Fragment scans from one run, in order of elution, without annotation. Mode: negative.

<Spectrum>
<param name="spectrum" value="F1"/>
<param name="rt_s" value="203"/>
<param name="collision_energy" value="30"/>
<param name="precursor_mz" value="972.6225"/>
<masses>912.6068</masses>
<heights>100</heights>
</Spectrum>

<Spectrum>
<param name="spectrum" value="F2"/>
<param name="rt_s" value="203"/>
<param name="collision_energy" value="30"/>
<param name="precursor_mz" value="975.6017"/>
<masses>915.8383 915.7151 915.6202 914.6199 913.5995 912.6369 912.5754</masses>
<heights>4 12 100 25 16 29 20</heights>
</Spectrum>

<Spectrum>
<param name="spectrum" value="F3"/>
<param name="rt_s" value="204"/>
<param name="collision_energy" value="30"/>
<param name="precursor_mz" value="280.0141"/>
<masses>220.0004 122.0239 78.0349 61.9885</masses>
<heights>3 100 80 16</heights>
</Spectrum>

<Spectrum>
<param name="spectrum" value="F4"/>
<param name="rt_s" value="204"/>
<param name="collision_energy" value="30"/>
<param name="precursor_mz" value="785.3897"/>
<masses>725.3720 725.3494 673.3300 415.1540 415.1394 397.1312 327.2311 275.2053 125.0267 113.0216</masses>
<heights>31 9 14 18 73 100 49 6 4 1</heights>
</Spectrum>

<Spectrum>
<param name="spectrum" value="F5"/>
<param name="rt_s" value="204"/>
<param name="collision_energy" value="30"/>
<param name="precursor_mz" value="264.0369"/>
<masses>122.0247 121.6510 94.9796 78.0341</masses>
<heights>91 3 8 100</heights>
</Spectrum>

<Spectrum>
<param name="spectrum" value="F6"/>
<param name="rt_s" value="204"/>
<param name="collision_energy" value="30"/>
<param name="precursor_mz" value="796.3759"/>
<masses>796.3675 709.5127 673.3416 415.1475 397.1342 397.1227 122.0248</masses>
<heights>26 11 34 16 22 8 100</heights>
</Spectrum>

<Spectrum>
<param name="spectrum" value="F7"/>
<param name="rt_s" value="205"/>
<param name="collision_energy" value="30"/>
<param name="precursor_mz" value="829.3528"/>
<masses>709.2744 156.9979 155.0016 154.5145</masses>
<heights>1 2 100 2</heights>
</Spectrum>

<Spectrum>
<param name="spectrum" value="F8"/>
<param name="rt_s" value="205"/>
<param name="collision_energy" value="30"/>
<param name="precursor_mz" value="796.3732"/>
<masses>676.3400 673.3646 673.3419 437.1194 415.1518 415.1383 397.1369 122.0254 78.0357</masses>
<heights>11 3 32 8 5 2 28 100 4</heights>
</Spectrum>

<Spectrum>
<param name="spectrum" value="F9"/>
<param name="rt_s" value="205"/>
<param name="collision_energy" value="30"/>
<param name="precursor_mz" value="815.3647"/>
<masses>755.3445 695.3609 695.3163 673.3568 673.3325 437.1180 415.1432 397.1401 141.0171 122.0289</masses>
<heights>9 2 100 6 6 9 3 3 15 3</heights>
</Spectrum>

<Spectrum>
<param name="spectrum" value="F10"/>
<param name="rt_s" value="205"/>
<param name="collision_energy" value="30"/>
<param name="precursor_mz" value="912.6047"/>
<masses>912.6028 909.6973 750.5462 570.4805 341.1075</masses>
<heights>100 1 2 1 1</heights>
</Spectrum>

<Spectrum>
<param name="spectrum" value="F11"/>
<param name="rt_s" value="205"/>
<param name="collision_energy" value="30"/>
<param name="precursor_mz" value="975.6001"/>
<masses>975.5994 915.6633 915.6287 915.5989 912.6318 912.5884 61.9892</masses>
<heights>100 4 22 29 10 26 7</heights>
</Spectrum>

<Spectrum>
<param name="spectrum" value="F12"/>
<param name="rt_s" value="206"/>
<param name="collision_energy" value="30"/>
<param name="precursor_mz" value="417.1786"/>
<masses>265.1873 265.1481 239.0050 102.0003 96.9627 59.0145</masses>
<heights>3 100 8 5 3 3</heights>
</Spectrum>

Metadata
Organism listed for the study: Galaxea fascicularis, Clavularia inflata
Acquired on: ABI Sciex 6600 TripleTOF
Method: HILIC, negative mode
Material: whole coral holobiont
Time: 72 h
Treatment: heat stress (33 °C)
Run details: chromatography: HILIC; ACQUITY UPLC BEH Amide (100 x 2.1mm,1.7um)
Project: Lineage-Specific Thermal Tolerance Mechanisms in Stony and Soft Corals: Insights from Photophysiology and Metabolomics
